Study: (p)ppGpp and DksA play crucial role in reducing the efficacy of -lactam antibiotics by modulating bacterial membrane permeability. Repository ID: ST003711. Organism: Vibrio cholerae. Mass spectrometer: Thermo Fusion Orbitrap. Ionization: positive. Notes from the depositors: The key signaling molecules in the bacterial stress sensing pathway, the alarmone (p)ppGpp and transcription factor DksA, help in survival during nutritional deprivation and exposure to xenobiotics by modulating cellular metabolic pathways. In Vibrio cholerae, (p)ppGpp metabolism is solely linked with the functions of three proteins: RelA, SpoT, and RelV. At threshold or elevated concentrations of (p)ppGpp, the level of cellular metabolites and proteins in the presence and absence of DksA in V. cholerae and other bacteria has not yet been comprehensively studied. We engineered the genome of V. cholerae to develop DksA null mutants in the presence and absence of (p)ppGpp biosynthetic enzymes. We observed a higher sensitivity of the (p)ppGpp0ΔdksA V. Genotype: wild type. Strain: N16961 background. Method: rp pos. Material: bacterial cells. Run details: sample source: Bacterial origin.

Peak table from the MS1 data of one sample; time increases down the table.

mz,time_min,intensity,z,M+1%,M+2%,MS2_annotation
132.9583,0.22,1.1e5,-,-,-,
149.0025,0.25,1.1e5,-,-,-,
153.1276,0.46,6.0e5,-,-,-,
137.1327,0.49,7.4e5,-,-,-,
139.1118,0.49,2.9e5,-,-,-,C9H15O+
81.0700,0.49,2.1e5,-,-,-,
119.0191,0.55,8.0e5,-,-,-,
105.0035,0.55,6.9e5,-,-,-,
84.9599,0.55,6.4e5,-,-,-,
102.9704,0.55,5.2e5,-,-,-,
72.0810,0.55,3.9e5,-,-,-,
89.1075,0.55,3.7e5,-,-,-,C4H12N2 [M+H]+
148.9758,0.55,3.5e5,-,-,-,
116.9860,0.55,2.6e5,-,-,-,
130.9653,0.55,2.3e5,-,-,-,
285.1911,0.55,1.8e5,-,-,-,
151.0088,0.55,1.4e5,-,-,-,
120.9809,0.55,1.3e5,-,-,-,
121.0166,0.55,1.2e5,-,-,-,
145.0346,0.55,1.2e5,-,-,-,
301.1686,0.55,1.1e5,-,-,-,
162.9914,0.55,8.0e4,-,-,-,
134.9965,0.55,7.7e4,-,-,-,
161.0122,0.55,6.8e4,-,-,-,
125.9863,0.55,5.3e4,-,-,-,
147.1129,0.58,2.4e5,-,-,-,
130.0864,0.58,5.7e4,-,-,-,
239.1983,0.60,1.9e6,1,14,-,
158.9642,0.60,1.4e6,-,-,-,
297.2401,0.60,3.4e5,1,17,-,
467.1022,0.60,2.6e5,1,26,16,
393.0834,0.60,1.9e5,-,-,-,
283.2245,0.60,1.8e5,1,15,-,
136.0734,0.60,1.4e5,-,-,-,
309.2038,0.60,1.2e5,-,-,-,
161.0938,0.60,1.0e5,-,-,-,
255.1568,0.60,9.6e4,-,-,-,
215.1255,0.60,5.7e4,-,-,-,
301.1412,0.60,5.4e4,-,-,-,
185.1149,0.60,4.8e4,-,-,-,
441.2978,0.60,4.8e4,-,-,-,
216.9228,0.63,2.0e6,-,-,-,
155.0680,0.63,2.1e5,-,-,-,
255.1722,0.63,2.0e5,-,-,-,
141.0888,0.63,7.0e4,-,-,-,
115.0368,0.63,5.1e4,-,-,-,
80.9480,0.66,1.0e6,-,-,-,
142.9482,0.66,2.1e5,-,-,-,
175.1190,0.66,1.5e5,-,-,-,
193.1184,0.69,1.9e5,-,-,-,C7H17N2O4+
283.0190,0.69,1.4e5,-,-,-,
90.0551,0.69,1.1e5,-,-,-,
195.0029,0.69,8.9e4,-,-,-,
150.1125,0.69,7.0e4,-,-,-,
148.0605,0.72,1.9e7,1,5,1,C5H9NO4 [M+H]+
130.0501,0.72,2.0e6,-,-,-,
98.9843,0.72,6.1e5,-,-,-,
102.0551,0.72,4.1e5,-,-,-,
84.0446,0.72,3.3e5,-,-,-,
408.0903,0.72,2.6e5,-,-,-,
120.0656,0.72,1.9e5,-,-,-,C4H10NO3+
118.0864,0.72,1.4e5,-,-,-,
173.0210,0.72,1.0e5,-,-,-,
147.0765,0.72,1.0e5,-,-,-,
449.1157,0.72,5.2e4,-,-,-,
137.1327,0.75,7.9e5,-,-,-,
176.1030,0.75,2.9e5,-,-,-,Citrulline; C6H13N3O3 [M+H]+
369.1505,0.78,1.0e5,-,-,-,
244.0792,0.78,6.6e4,-,-,-,
116.0707,0.81,1.6e6,1,6,-,
162.0762,0.81,9.8e5,1,7,-,C6H12NO4+
235.0925,0.81,2.9e5,-,-,-,
117.1023,0.81,2.0e5,-,-,-,
608.0890,0.81,1.5e5,-,-,-,
315.5879,0.81,1.2e5,-,-,-,
325.1130,0.81,1.2e5,-,-,-,
204.0867,0.81,1.1e5,-,-,-,
360.1501,0.81,8.8e4,-,-,-,
100.0758,0.81,8.7e4,-,-,-,
70.0653,0.81,7.8e4,-,-,-,
222.0973,0.81,7.4e4,-,-,-,
187.0002,0.81,5.1e4,-,-,-,
262.1034,0.81,5.0e4,-,-,-,
131.1180,0.84,1.5e6,-,-,-,C6H14N2O [M+H]+
560.0791,0.84,1.3e6,1,15,-,C15H24N5O14P2+
365.1055,0.84,2.5e5,1,15,-,
428.0368,0.84,2.4e5,-,-,-,
427.0953,0.84,2.2e5,-,-,-,
144.0656,0.84,8.7e4,-,-,-,
620.1002,0.84,8.5e4,-,-,-,
649.2187,0.84,7.9e4,-,-,-,
249.1081,0.84,6.7e4,-,-,-,
347.0252,0.84,5.6e4,-,-,-,
219.0976,0.84,5.4e4,-,-,-,
689.2110,0.84,5.1e4,-,-,-,
527.1584,0.84,5.0e4,-,-,-,
157.0108,0.96,1.9e5,-,-,-,
291.1187,1.05,2.3e5,-,-,-,
157.0352,1.05,1.3e5,-,-,-,C4H13O2S2+
179.0171,1.05,4.9e4,-,-,-,
79.0214,1.08,2.6e6,1,2,5,
101.0034,1.08,5.0e5,1,3,6,
462.2195,1.08,9.4e4,-,-,-,
245.1132,1.08,6.2e4,-,-,-,
247.1290,1.11,9.3e5,1,12,-,
231.6134,1.11,2.8e5,2,20,-,
136.0618,1.11,1.1e5,-,-,-,C5H6N5+
398.1784,1.11,5.4e4,-,-,-,
152.0569,1.13,8.8e5,1,6,-,guanine; C5H5N5O [M+H]+
174.0387,1.13,9.4e4,-,-,-,
325.0881,1.13,8.3e4,-,-,-,
303.1062,1.13,7.7e4,-,-,-,
242.5620,1.13,7.2e4,-,-,-,
348.0706,1.19,2.9e6,1,12,1,
118.0864,1.19,1.5e6,1,5,-,
72.0810,1.19,3.2e5,1,5,-,
370.0524,1.19,9.1e4,1,11,-,
217.1296,1.19,5.6e4,-,-,-,
695.1336,1.19,5.5e4,1,28,-,
148.0969,1.22,3.5e5,1,7,-,C6H14NO3+
113.0347,1.22,1.9e5,-,-,-,
245.0632,1.22,1.4e5,1,10,-,
130.0864,1.22,6.2e4,-,-,-,
349.0676,1.22,5.7e4,-,-,-,
148.9758,1.22,4.8e4,-,-,-,
123.0554,1.28,3.0e6,1,7,-,C6H7N2O+
124.0394,1.34,6.6e6,1,6,-,
308.0911,1.40,3.0e5,1,11,6,
139.0503,1.43,1.4e5,1,6,-,C6H7N2O2+
131.0340,1.43,5.0e4,-,-,-,
150.0585,1.46,7.2e5,1,7,5,Methionine; C5H11NO2S [M+H]+
133.0319,1.46,9.4e4,-,-,-,C5H9O2S+
171.0264,1.46,7.8e4,-,-,-,
364.0653,1.49,3.8e5,1,10,-,
220.0816,1.55,1.0e5,1,15,-,O-succinyl-homoserine; C8H13NO6 [M+H]+
245.0632,1.55,8.5e4,-,-,-,
137.0459,1.64,1.9e6,1,6,-,
159.0278,1.64,2.6e5,1,5,-,
295.0663,1.64,2.4e5,1,9,-,
273.0843,1.64,2.3e5,1,12,-,C10H9N8O2+
215.0162,1.69,1.3e5,1,8,-,
210.0608,1.69,6.9e4,-,-,-,
216.1707,1.72,1.2e5,-,-,-,C10H22N3O2+
275.1350,1.78,1.4e5,1,12,-,
130.0499,1.84,1.1e5,1,5,-,
248.0319,1.93,2.7e5,1,9,-,Pyridoxal 5'-phosphate; C8H10NO6P [M+H]+
332.0755,1.99,1.2e5,1,12,-,
371.1015,2.11,1.3e6,-,-,-,
101.0234,2.17,1.2e5,-,-,-,C4H5O3+
275.0074,2.17,8.9e4,-,-,-,
218.9587,2.17,7.9e4,-,-,-,
141.0159,2.17,6.8e4,-,-,-,
202.9863,2.17,6.5e4,-,-,-,
290.9798,2.17,5.4e4,-,-,-,
286.0897,2.20,5.4e4,-,-,-,
217.1183,2.23,5.3e4,-,-,-,
206.0482,2.26,2.5e5,1,8,6,C7H12NO4S+
234.2428,2.32,8.9e4,-,-,-,C13H32NO2+
148.9758,2.35,7.1e4,-,-,-,
118.9427,2.58,7.7e4,-,-,-,
148.9758,2.58,7.6e4,-,-,-,
141.9587,2.58,5.9e4,-,-,-,
149.9610,2.64,8.0e4,-,-,-,
222.1570,2.64,6.9e4,-,-,-,
462.1467,2.67,6.0e4,1,32,-,
445.1203,2.70,9.1e5,-,-,-,
102.9704,2.70,1.1e5,-,-,-,
85.1013,2.73,8.9e4,-,-,-,
177.9559,2.73,7.7e4,-,-,-,
217.2162,2.73,6.0e4,-,-,-,C13H29O2+
176.0376,2.82,4.9e4,-,-,-,
182.0813,2.84,4.7e5,1,10,-,Tyrosine; C9H11NO3 [M+H]+
221.1537,2.84,4.4e5,-,-,-,C14H21O2+
165.0547,2.84,4.9e4,-,-,-,
153.1276,2.87,6.3e5,-,-,-,
121.0649,2.87,1.2e5,-,-,-,
132.1020,2.93,1.6e6,1,7,-,
86.0966,2.93,3.1e5,1,6,-,
148.9758,3.08,7.4e4,-,-,-,
248.0765,3.11,6.2e4,1,16,-,
307.0834,3.14,6.7e5,2,21,-,
613.1594,3.14,7.3e4,1,21,-,
308.0812,3.14,5.5e4,-,-,-,
132.1020,3.20,3.0e6,1,7,-,C6H14NO2+
86.0966,3.20,4.6e5,1,6,-,
148.9758,3.29,7.2e4,-,-,-,
152.0567,3.35,6.4e4,-,-,-,
284.0990,3.38,6.4e4,1,12,-,C10H14N5O5+
148.9758,3.49,6.7e4,-,-,-,
268.1042,3.58,2.2e6,1,11,-,
136.0618,3.58,5.4e4,-,-,-,
234.0972,3.64,7.2e4,1,11,-,
169.0471,3.73,9.5e4,-,-,-,
261.1446,3.85,9.0e4,-,-,-,
284.0991,3.88,2.4e6,1,11,-,C10H14N5O5+
269.0882,3.88,1.3e6,1,11,-,
137.0459,3.88,1.2e6,-,-,-,
291.0701,3.88,4.8e5,-,-,-,
152.0568,3.88,4.3e5,-,-,-,C5H6N5O+
306.0809,3.88,1.9e5,1,12,-,
307.0440,3.88,5.2e4,-,-,-,
171.0628,3.88,5.0e4,-,-,-,
194.1176,3.91,1.5e5,1,12,-,
148.9757,3.94,5.3e4,-,-,-,
247.1289,3.97,1.1e5,-,-,-,Val-Glu; C10H18N2O5 [M+H]+
219.1339,4.00,1.2e5,-,-,-,C9H19N2O4+
375.1147,4.03,1.0e5,-,-,-,
148.9758,4.06,5.2e4,-,-,-,
362.1559,4.11,1.1e5,-,-,-,
263.0697,4.14,5.8e5,1,10,-,C9H15N2O5S+
480.1284,4.14,2.3e5,1,18,5,C17H26N3O11S+
195.1233,4.17,9.9e4,-,-,-,
464.0815,4.20,6.7e4,1,15,-,C14H19N5O11P+
597.6782,4.35,7.7e5,2,51,-,
608.6694,4.35,2.2e5,2,45,-,
619.6605,4.35,7.7e4,2,48,-,
624.1336,4.35,7.7e4,2,109,-,
262.0922,4.38,5.1e5,-,-,-,
284.0741,4.38,2.1e5,-,-,-,C10H15NNaO7+
616.6517,4.38,5.4e4,2,55,-,
314.0637,4.38,5.0e4,-,-,-,
276.1079,4.41,1.2e6,1,12,-,
298.0898,4.41,6.4e5,1,13,-,C11H17NNaO7+
318.1660,4.44,2.2e5,-,-,-,C13H24N3O6+
215.1390,4.44,5.6e4,-,-,-,
162.9914,4.44,5.3e4,-,-,-,
116.9860,4.50,2.2e5,-,-,-,
348.1767,4.50,6.5e4,-,-,-,C14H26N3O7+
479.1873,4.53,8.4e5,1,20,-,
501.1692,4.53,3.8e5,1,21,-,
166.0863,4.59,4.3e6,1,10,-,C9H12NO2+
120.0809,4.59,6.3e5,-,-,-,C8H10N+
648.2725,4.74,6.2e5,1,29,-,C26H42N5O14+
403.1276,4.76,5.1e4,1,26,20,
255.0588,4.85,3.9e5,1,9,-,
233.0769,4.85,1.7e5,1,9,-,
250.1034,4.85,9.8e4,1,10,-,
215.0663,4.85,9.0e4,1,7,-,C8H11N2O5+
162.9914,4.85,5.9e4,-,-,-,
187.0714,4.85,5.3e4,-,-,-,
354.0789,4.85,5.2e4,-,-,-,
261.1446,4.88,7.7e4,-,-,-,
260.1605,4.88,6.7e4,-,-,-,
220.1180,4.91,4.4e5,-,-,-,pantothenic acid; C9H17NO5 [M+H]+
302.1962,4.91,3.4e5,-,-,-,
242.0999,4.91,2.1e5,-,-,-,
217.1046,4.91,4.8e4,-,-,-,
209.0421,4.94,2.7e5,-,-,-,
169.0495,4.94,1.9e5,-,-,-,
233.1496,5.03,1.0e5,-,-,-,
326.1097,5.09,5.1e6,1,14,-,
348.0915,5.09,5.0e5,-,-,-,
152.0567,5.09,2.2e5,-,-,-,C5H6N5O+
327.1068,5.09,8.3e4,-,-,-,
162.9914,5.12,6.2e4,-,-,-,
311.0988,5.15,1.5e6,1,13,-,C12H15N4O6+
333.0806,5.15,3.8e5,1,11,-,C12H14N4NaO6+
137.0459,5.15,1.4e5,-,-,-,
719.3097,5.18,1.8e6,1,33,8,
534.2771,5.18,3.4e5,-,-,-,C22H40N5O10+
741.2916,5.18,1.8e5,1,32,-,
379.1319,5.18,1.1e5,-,-,-,
372.1374,5.18,5.9e4,-,-,-,
387.1182,5.18,5.4e4,-,-,-,
231.1704,5.21,9.6e4,-,-,-,
116.9860,5.30,2.6e5,-,-,-,
229.1547,5.30,2.5e5,1,13,-,
162.9914,5.30,6.8e4,-,-,-,
302.2074,5.33,1.2e5,-,-,-,
298.0969,5.42,3.3e5,-,-,-,5'-methylthioadenosine; C11H15N5O3S [M+H]+
296.1354,5.48,6.7e4,-,-,-,
163.9767,5.54,2.7e5,-,-,-,
231.1703,5.54,6.9e4,-,-,-,
261.1308,5.54,5.6e4,-,-,-,
205.0972,5.57,7.0e5,1,12,-,Tryptophan; C11H12N2O2 [M+H]+
188.0706,5.57,2.3e5,-,-,-,
362.1922,5.66,6.8e4,-,-,-,C15H28N3O7+
231.0434,5.66,4.9e4,-,-,-,
174.0219,5.71,8.2e4,1,10,-,
162.9914,5.71,6.8e4,-,-,-,
371.2170,5.83,6.2e5,3,55,-,
556.3216,5.83,1.4e5,2,54,-,
343.7079,5.86,1.3e5,2,38,-,
231.1703,5.89,2.3e5,-,-,-,C11H23N2O3+
786.1644,6.04,9.6e4,-,-,-,
185.0808,6.07,1.6e5,1,9,-,C9H13O4+
207.0628,6.07,1.0e5,1,12,-,C9H12NaO4+
162.9914,6.07,7.2e4,-,-,-,
346.1975,6.10,1.0e6,1,16,-,
167.0131,6.16,4.9e4,-,-,-,
149.0026,6.28,2.0e5,-,-,-,
417.2345,6.31,5.3e4,-,-,-,
162.9914,6.39,7.3e4,-,-,-,
125.0390,6.39,6.7e4,-,-,-,
665.3176,6.51,7.7e4,-,-,-,
344.2280,6.57,7.4e4,-,-,-,C14H30O8 [M+NH4]+
424.2209,6.57,6.7e4,-,-,-,
349.1834,6.57,5.4e4,-,-,-,
348.2134,6.66,2.2e5,3,47,-,
377.2241,6.66,1.4e5,3,49,-,
521.8165,6.66,5.6e4,2,56,-,
414.8971,6.72,5.8e5,3,66,-,
621.8419,6.72,8.7e4,2,57,-,
245.1860,6.78,2.4e5,1,12,-,
359.2289,6.99,1.2e5,-,-,-,C16H31N4O5+
388.2542,6.99,8.0e4,-,-,-,
238.0993,7.02,6.9e4,-,-,-,C13H16ClNO [M+H]+
501.2527,7.11,5.7e4,3,64,-,
340.2595,7.13,6.0e4,-,-,-,
360.2131,7.19,1.3e6,1,17,-,C16H30N3O6+
443.7659,7.19,3.6e5,2,38,-,
236.6783,7.22,9.5e4,2,21,-,
432.2804,7.25,9.5e4,-,-,-,
437.2359,7.25,5.3e4,-,-,-,
446.2609,7.28,1.2e5,-,-,-,
162.9914,7.34,7.1e4,-,-,-,
330.2388,7.46,5.4e4,-,-,-,
476.3066,7.49,8.5e4,-,-,-,
490.2695,7.52,7.3e4,-,-,-,C21H40N5O6S+
241.0683,7.55,1.5e5,-,-,-,
236.1129,7.55,7.0e4,-,-,-,
159.0652,7.55,5.2e4,-,-,-,
460.7549,7.55,5.0e4,-,-,-,
87.0806,7.64,1.6e5,-,-,-,
525.2881,7.64,5.7e4,-,-,-,
182.1903,7.67,1.2e5,-,-,-,
231.1703,7.67,8.2e4,-,-,-,
520.3329,7.67,7.3e4,-,-,-,C22H46O12 [M+NH4]+
183.0628,7.79,6.4e4,-,-,-,
564.3590,7.79,6.2e4,-,-,-,C24H50O13 [M+NH4]+
111.0806,7.82,2.4e5,1,7,-,C7H11O+
374.2286,7.82,8.2e4,-,-,-,
199.0941,7.84,2.5e5,1,9,-,
162.9914,7.84,6.5e4,-,-,-,
177.1122,7.84,5.9e4,-,-,-,
197.0178,7.87,5.6e4,-,-,-,
175.0358,7.90,7.1e4,-,-,-,C6H11N2S2+
822.7059,7.96,5.0e4,3,117,-,
487.2190,8.08,2.4e6,1,26,4,C24H31N4O7+
321.1309,8.11,1.6e5,1,16,-,
693.3674,8.11,9.2e4,-,-,-,
288.2534,8.11,7.7e4,1,17,-,C16H34NO3+
142.1227,8.20,8.9e4,1,10,-,
185.1150,8.26,8.6e5,1,9,-,
163.1330,8.26,4.6e5,1,8,-,
107.0704,8.26,7.1e4,-,-,-,
304.2483,8.26,5.8e4,1,19,-,C16H34NO4+
223.1304,8.29,1.1e5,1,15,-,
211.0941,8.35,2.1e5,-,-,-,
217.1435,8.35,5.4e4,-,-,-,
290.2690,8.35,5.1e4,1,19,-,
570.3267,8.38,9.2e4,-,-,-,
730.8506,8.38,6.1e4,2,59,-,
227.1253,8.41,6.2e4,-,-,-,
197.0784,8.44,1.8e5,-,-,-,
217.0471,8.44,1.2e5,-,-,-,
163.0390,8.44,7.0e4,-,-,-,
163.0753,8.47,1.2e5,-,-,-,
185.0573,8.47,7.3e4,-,-,-,
687.3345,8.47,5.8e4,-,-,-,
83.0857,8.67,8.6e4,-,-,-,C6H11+
213.1098,8.70,1.2e7,1,10,1,
191.1279,8.70,5.7e6,1,11,-,C9H19O4+
208.1545,8.70,1.1e6,1,10,-,C9H22NO4+
73.0286,8.70,1.1e6,-,-,-,
423.2355,8.70,5.4e5,-,-,-,
135.0653,8.70,3.0e5,-,-,-,
275.0802,8.70,2.7e5,-,-,-,
759.1834,8.70,1.7e5,1,37,10,
291.0526,8.70,1.7e5,-,-,-,
229.0837,8.70,1.5e5,-,-,-,
259.1027,8.70,8.3e4,-,-,-,
139.0754,8.70,8.3e4,-,-,-,
145.1224,8.70,7.7e4,-,-,-,
101.0962,8.70,6.2e4,-,-,-,
89.0599,8.70,5.4e4,-,-,-,
236.1857,8.70,4.8e4,-,-,-,
211.1330,8.73,3.1e6,1,13,-,C12H19O3+
233.1150,8.73,1.7e6,1,12,-,C12H18NaO3+
139.1119,8.73,4.5e5,-,-,-,Isophorone; C9H14O [M+H]+
271.0941,8.76,2.7e5,-,-,-,
249.1123,8.76,1.6e5,-,-,-,C14H17O4+
266.1388,8.76,1.2e5,-,-,-,C14H20NO4+
203.1067,8.76,7.2e4,-,-,-,
257.1359,8.79,2.0e5,-,-,-,
252.1806,8.79,9.6e4,-,-,-,C11H26NO5+
235.1541,8.79,8.4e4,-,-,-,
261.1097,8.82,8.6e4,-,-,-,
239.1279,8.82,5.1e4,-,-,-,
116.9861,8.85,5.0e5,-,-,-,
179.1067,8.85,8.4e4,-,-,-,
155.1067,8.85,5.3e4,-,-,-,
114.0915,8.88,6.5e5,-,-,-,C6H12NO+
162.0762,8.88,5.9e5,-,-,-,C6H12NO4+
164.9845,8.88,1.9e5,-,-,-,
117.0911,8.88,1.7e5,1,8,-,
211.1692,8.88,1.2e5,1,15,-,C13H23O2+
118.9791,8.88,1.2e5,-,-,-,
219.0991,8.88,8.4e4,-,-,-,
197.1172,8.88,7.9e4,-,-,-,
